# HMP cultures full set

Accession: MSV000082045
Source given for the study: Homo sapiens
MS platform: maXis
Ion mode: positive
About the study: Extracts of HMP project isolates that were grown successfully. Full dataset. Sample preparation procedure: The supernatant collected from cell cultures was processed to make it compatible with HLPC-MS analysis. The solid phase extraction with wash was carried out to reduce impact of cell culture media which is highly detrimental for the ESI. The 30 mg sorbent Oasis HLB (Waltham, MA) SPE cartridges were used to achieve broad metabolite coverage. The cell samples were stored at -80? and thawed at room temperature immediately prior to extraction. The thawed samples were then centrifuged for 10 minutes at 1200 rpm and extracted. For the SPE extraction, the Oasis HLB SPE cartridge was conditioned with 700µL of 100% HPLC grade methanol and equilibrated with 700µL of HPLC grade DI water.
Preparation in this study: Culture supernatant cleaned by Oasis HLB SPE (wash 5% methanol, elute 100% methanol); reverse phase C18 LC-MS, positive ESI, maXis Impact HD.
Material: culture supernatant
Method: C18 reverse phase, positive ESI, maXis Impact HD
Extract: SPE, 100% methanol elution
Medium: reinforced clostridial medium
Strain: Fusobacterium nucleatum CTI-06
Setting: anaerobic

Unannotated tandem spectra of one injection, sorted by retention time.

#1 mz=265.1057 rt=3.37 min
strong (>30%): 265.1045
medium (5-30%): 97.0619 98.9741 122.0819 128.9758 131.0015 136.1081 173.0162 180.1094 217.8634 219.0795 231.0541 234.0430
weak (<5%): 81.0666 108.0781 111.9703 153.0508 155.0845 205.1209 211.0131 223.0706 243.0579

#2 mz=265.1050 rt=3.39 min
strong (>30%): 265.1061
medium (5-30%): 133.0651 145.0997 186.2250 192.0737 203.0341 224.1206 233.1298 261.1512
weak (<5%): 98.9661 105.0646 108.9874 110.9750 142.0748 151.0912 163.1221 193.0854 209.0103 211.1365 222.9857 253.0955 256.1187

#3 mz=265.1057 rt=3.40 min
strong (>30%): 265.1060
medium (5-30%): 224.1255 233.1258 242.1373
weak (<5%): 141.0679 145.1100 147.0869 151.1434 160.0824 169.0986 171.1169 191.1111 193.0911 200.1277 201.1072 206.1171 215.1199 217.9908 223.1174 224.2735 226.0364 243.1315

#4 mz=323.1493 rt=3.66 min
strong (>30%): 323.1495
medium (5-30%): 153.0652 167.0400 173.0798 192.0344 286.2599 297.1215 303.1196 307.9103 321.1530
weak (<5%): 85.0917 255.0922 262.1474 265.1100 321.0931 321.1971

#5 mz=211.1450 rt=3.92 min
strong (>30%): 211.1465
medium (5-30%): 83.0494 84.0812 86.0945 98.0590 109.0256 110.0622 114.0886 138.1286 147.0880 152.9464 155.1536 155.1761 167.1579 183.1528

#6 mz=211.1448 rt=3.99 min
strong (>30%): 211.1465
medium (5-30%): 84.9590 86.0984 95.0314 125.9898 127.0844 128.9828 131.9294 155.1486 164.0857 168.0123 183.1510 205.0270

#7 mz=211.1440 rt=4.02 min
strong (>30%): 211.1412
medium (5-30%): 81.0682 98.0602 98.9760 99.0784 99.9877 121.0502 125.9864 127.0846 150.0372 154.0796 155.1506 164.9876 167.1099 183.1340 187.7832 199.0336
weak (<5%): 176.9298

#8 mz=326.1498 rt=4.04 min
strong (>30%): 167.0615 280.1476 326.1462
medium (5-30%): 83.0960 112.0464 131.9700 140.0481 155.0326 168.0957 185.0693 187.0739 195.0162 213.0632 213.1635 236.2088 244.9156 251.1842 251.8448 267.2656 281.1511 288.1974 297.0485

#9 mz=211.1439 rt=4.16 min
strong (>30%): 211.1476
medium (5-30%): 86.0964 105.0797 112.0755 113.0596 114.0875 134.9366 138.1261 143.9970 144.9820 146.9991 154.0773 155.1457 160.0229 165.0054 168.1368 182.9127 183.1517 187.0736 193.1636 195.0922 204.0849

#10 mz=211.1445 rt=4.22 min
strong (>30%): 211.1467
medium (5-30%): 84.9637 98.0571 110.0605 138.1311 140.1522 151.0851 154.0645 155.0866 164.0027 170.0643 170.0970 175.9515 183.1512 187.0282
weak (<5%): 129.0716 137.0730

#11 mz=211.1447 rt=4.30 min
strong (>30%): 211.1467
medium (5-30%): 86.0975 90.9063 92.0418 97.9935 98.0448 109.0629 114.0919 127.0842 138.1320 154.0765 155.1463 157.0736 170.9958 183.0269 183.1540
weak (<5%): 135.0375 140.9797

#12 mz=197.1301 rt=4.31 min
strong (>30%): 197.1316
medium (5-30%): 83.0820 125.1364 152.0842 156.1756 169.1410 172.9863 173.1343 174.9736
weak (<5%): 155.1062

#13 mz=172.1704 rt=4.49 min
strong (>30%): 172.1724
medium (5-30%): 83.0832 88.9526 92.9004 96.0509 97.1041 102.0420 113.9883 126.0934 131.9280 144.0189 149.9447 153.9863

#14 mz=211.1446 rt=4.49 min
strong (>30%): 211.1468
medium (5-30%): 86.0969 93.0726 98.0641 114.0757 140.1400 149.1160 157.0514 160.0051 183.1540

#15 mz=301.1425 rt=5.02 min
strong (>30%): 301.1446
medium (5-30%): 74.9290 79.0575 97.0661 121.0124 121.1016 122.1048 133.0824 154.0635 167.0128 233.1509 236.9911 241.0882 244.9568 251.1017 258.0381 259.1104 263.0246 270.9729 285.1516 299.0629

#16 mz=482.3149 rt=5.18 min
strong (>30%): 283.2635 482.3156
medium (5-30%): 200.0597 284.2676 402.3577
weak (<5%): 126.1196 155.1783 164.1335 169.0803 200.9363 222.9787 278.0437 279.1903 282.0588 292.9504 300.0049 307.0697 308.3025 390.1768 401.9463 403.3493 411.9696

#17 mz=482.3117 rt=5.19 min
strong (>30%): 283.2639 482.3123
medium (5-30%): 105.1123 127.1178 190.8993 226.0868 241.1011 241.9087 242.9242 254.9895 256.0064 284.2781 292.9814 309.1660 324.1009 337.1063 342.8019 343.9773 398.1225 402.3672 427.0115 461.2534

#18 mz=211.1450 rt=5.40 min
strong (>30%): 211.1466
medium (5-30%): 74.9307 85.9786 86.0961 98.0597 131.0279 138.1271 149.0119 153.0638 154.0764 183.1509 195.0401
weak (<5%): 167.0231

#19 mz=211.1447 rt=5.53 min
strong (>30%): 211.1467
medium (5-30%): 84.9651 86.0902 97.1122 98.0566 99.0590 114.0886 138.1284 158.0119 189.0475 191.0359 196.1218
weak (<5%): 116.0030 155.1538 183.1430 192.1051

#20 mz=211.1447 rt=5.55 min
strong (>30%): 211.1422
medium (5-30%): 84.9588 86.1002 98.0574 114.0865 152.0361 154.0718 171.1140 183.1421
weak (<5%): 169.0958

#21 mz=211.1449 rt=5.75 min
strong (>30%): 86.0945 211.1465
medium (5-30%): 82.0656 84.0822 84.9585 139.8751 183.1423 194.1039
weak (<5%): 167.1450

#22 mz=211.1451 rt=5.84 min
strong (>30%): 211.1475
medium (5-30%): 84.9454 84.9594 86.0962 98.0604 147.9418 166.1233
weak (<5%): 84.0416 168.1394 183.1403

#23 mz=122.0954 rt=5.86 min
strong (>30%): 105.0682 122.0960
weak (<5%): 109.4180

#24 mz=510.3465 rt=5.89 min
strong (>30%): 311.2957 510.3457
medium (5-30%): 312.3014 430.3852
weak (<5%): 83.0878 85.1043 97.0674 97.1012 97.1144 98.0597 161.9629 164.1385 183.0570 244.0774 244.1078 252.8241 258.1369 306.9378 311.2345 313.2990 506.1946 508.7390

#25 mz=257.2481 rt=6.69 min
strong (>30%): 257.2511
medium (5-30%): 85.0997 89.0586 95.0886 98.0688 98.1069 102.0981 111.1084 117.0894 121.1002 132.1134 145.1193 156.9940 163.1552 187.1694 195.1822 199.9772 205.1692 215.8161 235.8906 237.2161 251.9089

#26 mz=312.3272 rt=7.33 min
strong (>30%): 312.3295
medium (5-30%): 74.9369 82.0647 88.0748 119.0818 125.0968 131.0941 162.1003 214.1865 236.1401 237.8659 251.2249 267.2375 270.2898 271.1938 310.3253

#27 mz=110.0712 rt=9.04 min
strong (>30%): 78.9984 88.0046 97.0100 110.0674
medium (5-30%): 80.0169 83.9990 89.0062 93.9345

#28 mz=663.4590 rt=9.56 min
strong (>30%): 439.2085 495.2721 607.3995 608.3984 663.4626
medium (5-30%): 147.1187 251.0542 307.1207 327.0860 383.1442 384.1386 440.2049 496.2743 551.3430 552.3335 609.4063 661.5095
weak (<5%): 191.1837 326.0522 363.1719 497.2769 551.3970

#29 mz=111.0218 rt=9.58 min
strong (>30%): 79.0001 88.0063 97.0109
medium (5-30%): 80.0197 82.0545 83.0634 85.0397 98.0110 106.0177 109.0228 111.0204

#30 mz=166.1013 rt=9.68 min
strong (>30%): 107.0501 124.0873 166.0991
medium (5-30%): 84.0352 120.0830 122.0756 123.0890 125.0805 148.0876 149.0618

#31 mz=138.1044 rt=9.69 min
strong (>30%): 138.1052
medium (5-30%): 80.0519 81.0602 83.0578 94.0625 96.0597 96.0813 97.0779 98.0649 109.0758 110.0802 110.0961 116.9741 118.9602 119.9584 121.0684 122.0757 123.0775 126.9673 136.0727

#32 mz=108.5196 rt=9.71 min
strong (>30%): 96.0106 98.5125

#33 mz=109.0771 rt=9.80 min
strong (>30%): 109.0768
medium (5-30%): 83.9935 89.0053
weak (<5%): 106.0138

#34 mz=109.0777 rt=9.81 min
strong (>30%): 109.0778
medium (5-30%): 88.0019 93.0591 97.0109 106.0177

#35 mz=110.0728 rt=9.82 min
strong (>30%): 110.0747
medium (5-30%): 79.0012 88.0063 91.9403 93.0037 93.0480 97.0121

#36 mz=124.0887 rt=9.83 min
strong (>30%): 124.0889
weak (<5%): 83.0623 84.0557 106.0744 110.9455

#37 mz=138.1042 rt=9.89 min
strong (>30%): 138.1044
medium (5-30%): 95.0586 98.0678 101.0625 111.0899 121.1107 123.0798
weak (<5%): 80.0467

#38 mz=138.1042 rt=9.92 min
strong (>30%): 138.1036
medium (5-30%): 122.0907 123.0679 133.9802

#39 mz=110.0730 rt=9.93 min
strong (>30%): 110.0733
medium (5-30%): 93.0442 96.0122 97.9978 100.0161
weak (<5%): 78.9998

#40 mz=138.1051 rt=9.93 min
strong (>30%): 138.1040
medium (5-30%): 97.0782 98.0862 107.0512 109.0815 110.0619 120.0940 122.0707
weak (<5%): 96.0785

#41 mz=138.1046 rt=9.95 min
strong (>30%): 138.1039
medium (5-30%): 95.0633 97.0749 110.0789

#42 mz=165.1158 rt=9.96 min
strong (>30%): 165.1161
medium (5-30%): 83.0622 84.0692 96.0832 108.0787 123.0854 124.0881 125.0881 148.0894
weak (<5%): 120.0864 123.1040 154.0784 163.0892

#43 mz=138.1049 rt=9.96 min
strong (>30%): 138.1035
medium (5-30%): 83.0555 95.0636 96.0786 97.0782 97.0926 98.0589 109.0778 122.0757 136.0999
weak (<5%): 78.0346

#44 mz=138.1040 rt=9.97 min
strong (>30%): 138.1028
medium (5-30%): 94.0671 96.0704 98.0718 120.0593 122.0793 135.0957 136.1160

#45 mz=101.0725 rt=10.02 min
strong (>30%): 89.0034 98.0087 101.0750
medium (5-30%): 84.9604 94.9489 95.9924 98.0943
